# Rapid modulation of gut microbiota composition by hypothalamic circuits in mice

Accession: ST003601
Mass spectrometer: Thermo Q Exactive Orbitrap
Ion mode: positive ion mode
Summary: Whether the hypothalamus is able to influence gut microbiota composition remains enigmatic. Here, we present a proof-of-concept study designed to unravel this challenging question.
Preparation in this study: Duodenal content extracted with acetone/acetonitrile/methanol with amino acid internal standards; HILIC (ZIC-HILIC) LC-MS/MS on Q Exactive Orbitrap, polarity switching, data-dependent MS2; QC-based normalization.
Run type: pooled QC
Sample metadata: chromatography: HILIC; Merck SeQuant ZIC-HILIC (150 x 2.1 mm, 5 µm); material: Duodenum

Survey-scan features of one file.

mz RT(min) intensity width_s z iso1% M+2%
502.4979 11.53 9.7e4 154 - - -
204.1342 11.53 9.2e4 42 - - -
205.0972 11.53 7.8e4 48 - - -
124.0757 11.53 6.6e4 90 - - -
95.0635 11.53 6.4e4 13 - - -
143.1179 11.53 5.7e4 16 - - -
166.1226 11.53 4.6e4 13 - - -
300.2895 11.53 4.4e4 16 - - -
238.0988 11.53 4.4e4 16 - - -
124.0869 11.53 3.7e4 13 - - -
239.1488 11.53 3.4e4 16 - - -
786.5976 11.53 3.0e4 35 - - -
136.0757 11.59 7.6e4 64 - - -
114.0596 11.59 5.7e4 45 - - -
352.0546 11.64 5.9e5 13 - - -
348.0700 11.64 5.5e5 13 - - -
90.9756 11.64 3.8e5 39 - - -
132.0656 11.64 3.0e5 32 - - -
122.0712 11.64 2.5e5 16 - - -
191.1026 11.64 1.9e5 13 - - -
114.0986 11.64 8.9e4 77 - - -
174.1277 11.64 3.6e4 110 - - -
374.0365 11.70 3.9e5 10 - - -
105.0380 11.70 2.1e5 16 - - -
217.1046 11.70 1.7e5 26 - - -
370.0520 11.70 1.2e5 29 - - -
144.0478 11.70 1.1e5 23 - - -
137.0513 11.70 8.5e4 61 - - -
281.9935 11.70 8.4e4 19 - - -
269.1071 11.70 5.5e4 119 - - -
122.0270 11.70 5.4e4 42 - - -
202.1800 11.70 4.5e4 26 - - -
83.0493 11.70 3.6e4 32 - - -
634.8762 11.75 9.7e5 10 - - -
702.8634 11.75 7.3e5 10 - - -
240.9669 11.75 6.1e5 13 - - -
308.9544 11.75 5.8e5 13 - - -
64.0178 11.75 5.7e5 13 - - -
104.9924 11.75 4.6e5 13 - - -
770.8515 11.75 4.5e5 10 - - -
231.1702 11.75 4.3e5 16 - - -
65.0130 11.75 3.8e5 13 - - -
376.9418 11.75 3.7e5 10 - - -
105.0461 11.75 3.5e5 13 - - -
838.8381 11.75 3.1e5 10 - - -
444.9293 11.75 3.1e5 10 - - -
64.0023 11.75 2.7e5 13 - - -
512.9167 11.75 2.0e5 10 - - -
105.0135 11.75 1.6e5 16 - - -
146.0188 11.75 1.3e5 13 - - -
105.0700 11.75 9.5e4 36 - - -
441.3400 11.75 3.1e4 32 - - -
106.0394 11.81 4.3e5 16 - - -
199.9907 11.81 3.3e5 13 - - -
82.0264 11.81 1.2e5 16 - - -
173.0434 11.81 1.2e5 19 - - -
105.0740 11.81 1.0e5 29 - - -
166.0805 11.81 7.2e4 155 - - -
409.3137 11.81 6.0e4 160 - - -
122.0588 11.81 5.1e4 42 - - -
261.1306 11.81 4.0e4 13 - - -
172.1080 11.81 2.5e4 39 - - -
327.0149 11.86 4.5e5 13 - - -
356.3519 11.86 3.5e5 539 1 23 -
395.0022 11.86 1.8e5 13 - - -
169.0589 11.86 1.1e5 26 - - -
140.0682 11.86 5.0e4 45 - - -
292.2268 11.86 5.0e4 19 - - -
196.1080 11.86 4.2e4 39 - - -
228.1341 11.86 3.7e4 110 - - -
95.0240 11.86 3.7e4 103 - - -
117.0658 11.91 4.8e5 19 - - -
325.0428 11.91 5.7e4 22 - - -
172.1525 11.91 3.8e4 64 - - -
390.2998 11.91 3.5e4 154 - - -
438.3208 11.91 2.6e4 29 - - -
72.0809 11.96 7.2e5 71 1 5 -
79.0431 11.96 5.6e5 19 - - -
111.0441 11.96 4.8e5 26 - - -
121.0648 11.96 3.9e5 13 - - -
73.0761 11.96 2.6e5 19 - - -
166.0533 11.96 2.0e5 13 - - -
191.1026 11.96 1.8e5 10 - - -
112.0870 11.96 1.8e5 16 - - -
76.0419 11.96 1.1e5 19 - - -
123.0917 11.96 1.1e5 13 - - -
131.1179 11.96 1.0e5 200 - - -
89.1073 11.96 9.6e4 22 - - -
76.0414 11.96 9.1e4 13 - - -
114.0333 11.96 8.9e4 68 - - -
77.0364 11.96 8.2e4 23 - - -
151.0865 11.96 6.8e4 196 - - -
109.0761 11.96 6.6e4 39 - - -
180.0874 11.96 5.5e4 51 - - -
135.0916 11.96 5.3e4 48 - - -
152.1071 11.96 4.1e4 19 - - -
116.0818 11.96 3.7e4 39 - - -
196.0969 11.96 3.3e4 42 - - -
154.0862 11.96 3.2e4 19 - - -
133.0761 11.96 3.1e4 74 - - -
172.1331 11.96 3.1e4 61 - - -
177.0246 12.02 1.1e6 10 - - -
150.0138 12.02 1.1e6 10 - - -
110.0567 12.02 4.6e5 16 - - -
218.0012 12.02 2.1e5 10 - - -
173.0784 12.02 1.7e5 132 - - -
81.0423 12.02 1.6e5 32 - - -
285.9883 12.02 1.2e5 10 - - -
87.0553 12.02 1.0e5 13 - - -
425.3370 12.02 7.8e4 196 - - -
101.0710 12.02 5.1e4 52 - - -
143.1179 12.02 4.9e4 164 - - -
115.0502 12.02 3.8e4 357 - - -
204.1343 12.02 3.8e4 58 - - -
400.3205 12.02 3.1e4 87 - - -
210.1236 12.02 3.0e4 97 - - -
118.0906 12.02 2.7e4 13 - - -
79.9898 12.07 1.1e6 29 - - -
110.0577 12.07 4.5e5 13 - - -
203.1026 12.07 1.6e5 10 - - -
152.0221 12.07 9.2e4 74 - - -
170.0811 12.07 3.4e4 29 - - -
347.1920 12.07 3.1e4 13 - - -
178.0087 12.13 3.2e5 16 - - -
114.0693 12.13 2.6e5 58 - - -
114.0714 12.13 1.8e5 45 - - -
216.9848 12.13 1.3e5 26 - - -
173.0210 12.13 7.5e4 23 - - -
114.0728 12.13 5.6e4 32 - - -
95.0634 12.13 4.7e4 81 - - -
267.9778 12.18 9.1e4 13 - - -
245.9960 12.18 8.5e4 16 - - -
262.9860 12.18 6.8e4 22 - - -
568.2904 12.18 6.3e4 13 - - -
81.0412 12.18 5.3e4 35 - - -
758.5672 12.18 3.9e4 87 - - -
168.1131 12.18 2.9e4 84 - - -
171.1128 12.18 2.8e4 16 - - -
361.1828 12.29 8.7e5 13 - - -
83.0579 12.34 4.3e5 42 - - -
243.9416 12.34 1.5e5 22 - - -
249.1077 12.34 1.0e5 16 - - -
242.9252 12.34 4.7e4 22 - - -
178.9927 12.34 4.3e4 55 - - -
260.9315 12.34 3.6e4 16 - - -
146.0965 12.34 3.4e4 65 - - -
355.3396 12.34 3.4e4 42 - - -
218.9196 12.34 3.0e4 13 - - -
126.1278 12.34 2.5e4 45 - - -
424.3054 12.34 2.5e4 26 - - -
157.1336 12.34 2.3e4 32 - - -
192.0243 12.34 2.0e4 16 - - -
74.0601 12.39 6.2e5 16 - - -
107.9669 12.39 5.9e5 39 - - -
123.0553 12.39 5.3e5 26 - - -
148.9934 12.39 2.3e5 39 - - -
175.9542 12.39 1.7e5 32 - - -
80.9480 12.39 1.4e5 32 - - -
67.0292 12.39 1.2e5 541 - - -
437.1336 12.39 6.0e4 16 - - -
148.9353 12.39 5.9e4 26 - - -
432.2798 12.39 5.9e4 148 - - -
121.9744 12.39 5.3e4 48 - - -
304.8940 12.39 5.3e4 42 - - -
156.9637 12.39 4.1e4 29 - - -
242.1497 12.39 4.0e4 123 - - -
407.2649 12.39 3.9e4 13 - - -
299.1825 12.39 3.1e4 90 - - -
233.9127 12.39 2.8e4 16 - - -
138.0550 12.39 2.8e4 29 - - -
216.1958 12.39 2.5e4 26 - - -
205.0820 12.45 8.1e4 23 - - -
247.1651 12.45 6.0e4 16 - - -
150.1278 12.45 2.8e4 39 - - -
388.3054 12.45 2.8e4 68 - - -
105.1104 12.45 2.4e4 42 - - -
480.3681 12.45 2.3e4 26 - - -
177.0870 12.50 4.9e5 16 - - -
221.0508 12.50 5.4e4 13 - - -
91.0290 12.50 2.3e4 29 - - -
159.1240 12.55 3.1e4 61 - - -
348.3102 12.55 2.9e4 61 - - -
302.0635 12.55 2.8e4 13 - - -
167.0928 12.55 2.6e4 29 - - -
159.0764 12.61 1.1e6 13 - - -
79.9898 12.61 8.6e5 16 - - -
74.0601 12.61 5.6e5 13 - - -
67.0418 12.61 4.2e5 58 - - -
115.0632 12.61 3.6e5 457 - - -
170.0924 12.61 2.7e5 39 - - -
66.0340 12.61 2.4e5 97 - - -
401.2869 12.61 1.1e5 23 - - -
204.0867 12.61 8.4e4 13 - - -
166.0975 12.61 5.4e4 32 - - -
107.0604 12.61 5.1e4 116 - - -
164.1070 12.61 2.6e4 23 - - -
294.2272 12.61 2.5e4 58 - - -
72.0445 12.61 2.5e4 52 - - -
146.0600 12.61 2.4e4 35 - - -
158.0925 12.61 2.4e4 16 - - -
330.2788 12.61 2.1e4 58 - - -
137.0514 12.66 4.9e4 45 - - -
159.1128 12.66 4.4e4 148 - - -
199.1805 12.66 3.8e4 87 - - -
200.1030 12.66 3.2e4 68 - - -
196.1081 12.66 2.4e4 29 - - -
126.0219 12.66 1.9e4 45 - - -
260.0269 12.72 4.9e5 13 - - -
242.1150 12.72 3.9e5 10 - - -
129.1022 12.72 2.4e5 26 - - -
122.0812 12.72 2.1e5 13 - - -
498.3397 12.72 1.8e5 20 1 35 -
95.0357 12.72 2.4e4 74 - - -
121.0589 12.72 2.0e4 26 - - -
453.2817 12.77 2.7e5 13 - - -
114.0624 12.77 2.4e5 110 - - -
248.1238 12.77 1.3e5 13 - - -
81.0428 12.77 1.3e5 26 - - -
146.0924 12.77 1.1e5 16 - - -
328.0143 12.77 4.9e4 13 - - -
133.0800 12.77 4.2e4 93 - - -
152.1182 12.77 2.6e4 23 - - -
126.1025 12.77 2.5e4 26 - - -
234.1083 12.82 2.1e5 13 - - -
137.0458 12.88 1.1e6 16 - - -
522.2029 12.88 2.9e5 13 - - -
527.1584 12.88 2.0e5 20 - - -
148.0968 12.88 1.4e5 32 - - -
113.1074 12.88 6.9e4 36 - - -
352.2960 12.88 4.2e4 87 - - -
156.1131 12.88 2.8e4 68 - - -
72.0809 12.93 5.5e5 26 - - -
177.0870 12.93 2.3e5 13 - - -
177.1023 12.93 1.5e5 13 - - -
110.0600 12.93 9.8e4 77 - - -
87.0441 12.93 3.6e4 36 - - -
426.3211 12.93 3.4e4 68 - - -
73.0761 12.93 3.0e4 42 - - -
81.0337 12.93 2.9e4 23 - - -
105.9535 12.93 2.3e4 42 - - -
172.1524 12.93 2.3e4 29 - - -
303.1449 12.99 5.9e5 13 1 15 -
207.0975 12.99 3.0e5 23 - - -
266.1596 12.99 1.9e5 13 - - -
252.1439 12.99 6.5e4 26 - - -
121.9744 12.99 5.4e4 29 - - -
150.0914 12.99 2.8e4 32 - - -
172.0968 12.99 2.6e4 26 - - -
225.1232 12.99 2.5e4 29 - - -
230.2114 12.99 2.3e4 45 - - -
133.0608 13.04 4.5e5 13 - - -
169.0971 13.04 3.1e5 32 1 11 -
148.9934 13.04 2.3e5 32 - - -
114.0623 13.04 2.1e5 42 - - -
209.9460 13.04 1.1e5 36 - - -
82.0527 13.04 6.8e4 55 - - -
114.0552 13.04 6.2e4 49 - - -
110.0545 13.04 3.3e4 61 - - -
216.9848 13.04 3.1e4 26 - - -
156.9637 13.04 3.0e4 26 - - -
178.0086 13.04 2.7e4 23 - - -
250.9724 13.04 2.4e4 29 - - -
74.0601 13.09 9.8e5 58 - - -
123.9408 13.09 1.1e5 32 - - -
439.2660 13.09 5.7e4 19 - - -
235.0923 13.09 5.4e4 23 - - -
243.9415 13.09 4.7e4 29 - - -
183.9747 13.09 4.4e4 22 - - -
93.0651 13.09 3.6e4 19 - - -
188.1281 13.09 3.1e4 29 - - -
148.9353 13.09 2.9e4 26 - - -
184.1080 13.09 2.5e4 45 - - -
136.0426 13.09 2.4e4 19 - - -
145.0971 13.09 2.4e4 29 - - -
107.9668 13.15 6.6e5 32 - - -
192.9445 13.15 1.1e5 32 - - -
80.9480 13.15 9.6e4 32 - - -
114.0339 13.15 7.5e4 84 - - -
133.0970 13.15 6.5e4 49 - - -
165.9255 13.15 6.0e4 32 - - -
213.1232 13.15 5.9e4 61 - - -
199.9752 13.15 5.8e4 42 - - -
142.0612 13.15 5.7e4 97 - - -
415.1927 13.15 4.2e4 19 - - -
222.1346 13.15 3.8e4 97 - - -
213.9828 13.15 3.3e4 42 - - -
202.1801 13.15 3.0e4 151 - - -
241.0015 13.15 2.9e4 32 - - -
214.1185 13.15 2.7e4 26 - - -
134.0712 13.15 2.7e4 200 - - -
267.1715 13.15 2.6e4 55 - - -
172.1080 13.15 2.3e4 16 - - -
203.1390 13.20 1.7e5 32 - - -
201.1233 13.20 1.3e5 42 - - -
204.0978 13.20 8.2e4 16 - - -
292.2268 13.20 6.4e4 42 - - -
199.1077 13.20 6.4e4 26 - - -
217.1545 13.20 5.8e4 36 - - -
121.0841 13.20 5.5e4 45 - - -
210.1123 13.20 5.4e4 39 - - -
190.1074 13.20 4.7e4 58 - - -
118.0657 13.20 4.1e4 97 - - -
128.1433 13.20 3.8e4 19 - - -
380.3267 13.20 2.7e4 16 - - -
137.1073 13.20 2.6e4 19 - - -
245.1858 13.20 2.6e4 39 - - -
174.1124 13.20 2.4e4 19 - - -
142.9481 13.25 2.6e5 22 - - -
227.9255 13.25 8.2e4 22 - - -
164.9300 13.25 6.0e4 26 - - -
158.9219 13.25 4.2e4 16 - - -
178.9927 13.25 3.7e4 32 - - -
234.9564 13.25 2.9e4 16 - - -
141.1134 13.31 9.2e5 42 - - -
158.0812 13.31 3.5e4 145 - - -
172.9564 13.31 2.8e4 26 - - -
228.1284 13.31 2.7e4 26 - - -
110.0201 13.42 1.1e5 119 - - -
81.0253 13.42 5.9e4 193 - - -
83.0715 13.42 3.9e4 55 - - -
259.1076 13.47 1.1e6 13 - - -
184.0732 13.47 9.6e5 13 - - -
124.9991 13.47 9.4e5 13 - - -
64.5264 13.47 7.9e5 13 - - -
62.0603 13.47 6.3e5 74 - - -
371.1686 13.47 2.5e5 16 - - -
131.0814 13.47 1.9e5 16 - - -
86.0712 13.47 1.6e5 126 - - -
221.0181 13.47 1.6e5 16 - - -
117.0658 13.47 1.4e5 16 - - -
298.0639 13.47 9.8e4 13 - - -
166.0723 13.47 6.1e4 58 - - -
140.0706 13.47 6.1e4 65 - - -
114.0998 13.47 5.7e4 26 - - -
231.1702 13.47 4.9e4 55 - - -
127.0325 13.47 4.6e4 119 - - -
105.1103 13.47 4.3e4 19 - - -
181.0971 13.47 4.1e4 135 - - -
170.0812 13.47 3.6e4 100 - - -
115.0726 13.47 3.6e4 93 - - -
142.0975 13.47 3.5e4 415 - - -
183.0765 13.47 2.7e4 19 - - -
308.0903 13.52 3.4e5 16 - - -
266.1600 13.52 1.6e5 19 - - -
358.0346 13.52 9.0e4 19 - - -
90.0941 13.52 4.6e4 45 - - -
476.3060 13.52 4.4e4 151 - - -
171.1128 13.52 3.5e4 97 - - -
441.3403 13.52 3.2e4 26 - - -
195.1492 13.52 3.1e4 77 - - -
85.0842 13.52 2.6e4 48 - - -
173.0746 13.52 2.4e4 32 - - -
79.9898 13.58 7.6e5 48 - - -
138.1025 13.58 2.4e5 26 - - -
83.0810 13.58 2.1e5 26 - - -
515.3546 13.58 1.1e5 13 - - -
373.2807 13.58 8.6e4 55 - - -
167.1179 13.58 5.4e4 200 - - -
95.0636 13.58 5.0e4 71 - - -
83.0471 13.58 3.7e4 42 - - -
173.1285 13.58 3.5e4 138 - - -
222.1125 13.58 2.8e4 29 - - -
163.0713 13.63 1.8e5 13 - - -
82.0527 13.63 7.2e4 67 - - -
81.0643 13.63 5.3e4 228 - - -
387.2710 13.68 1.9e5 13 - - -
138.0581 13.68 1.8e5 22 - - -
608.0887 13.68 1.1e5 16 - - -
625.1156 13.68 8.9e4 13 - - -
114.0986 13.68 7.9e4 58 - - -
456.3182 13.68 6.6e4 16 - - -
217.1045 13.68 3.7e4 61 - - -
182.0924 13.68 3.4e4 71 - - -
120.0475 13.68 2.6e4 16 - - -
227.1250 13.74 3.9e5 71 1 10 -
60.0811 13.74 2.1e5 64 - - -
142.9481 13.74 1.9e5 61 - - -
227.9254 13.74 6.9e4 54 - - -
114.0346 13.74 6.7e4 67 - - -
204.0867 13.74 6.3e4 67 - - -
164.9300 13.74 5.8e4 58 - - -
542.0678 13.74 5.3e4 22 - - -
226.9514 13.74 5.2e4 61 - - -
652.0517 13.74 4.8e4 13 - - -
80.0326 13.74 3.2e4 145 - - -
234.9564 13.74 2.9e4 61 - - -
172.1079 13.74 2.9e4 54 - - -
170.1175 13.74 2.8e4 32 - - -
212.1393 13.74 2.7e4 71 - - -
430.3019 13.74 2.7e4 13 - - -
137.1073 13.74 2.6e4 77 - - -
372.2237 13.74 2.3e4 13 - - -
114.1276 13.74 2.1e4 45 - - -
158.9640 13.79 1.2e5 61 - - -
110.0600 13.79 8.6e4 84 - - -
283.1011 13.79 8.2e4 13 - - -
110.0571 13.79 3.8e4 26 - - -
210.1236 13.79 2.6e4 61 - - -
136.0482 13.84 4.0e5 67 1 7 -
437.2502 13.84 1.0e5 16 - - -
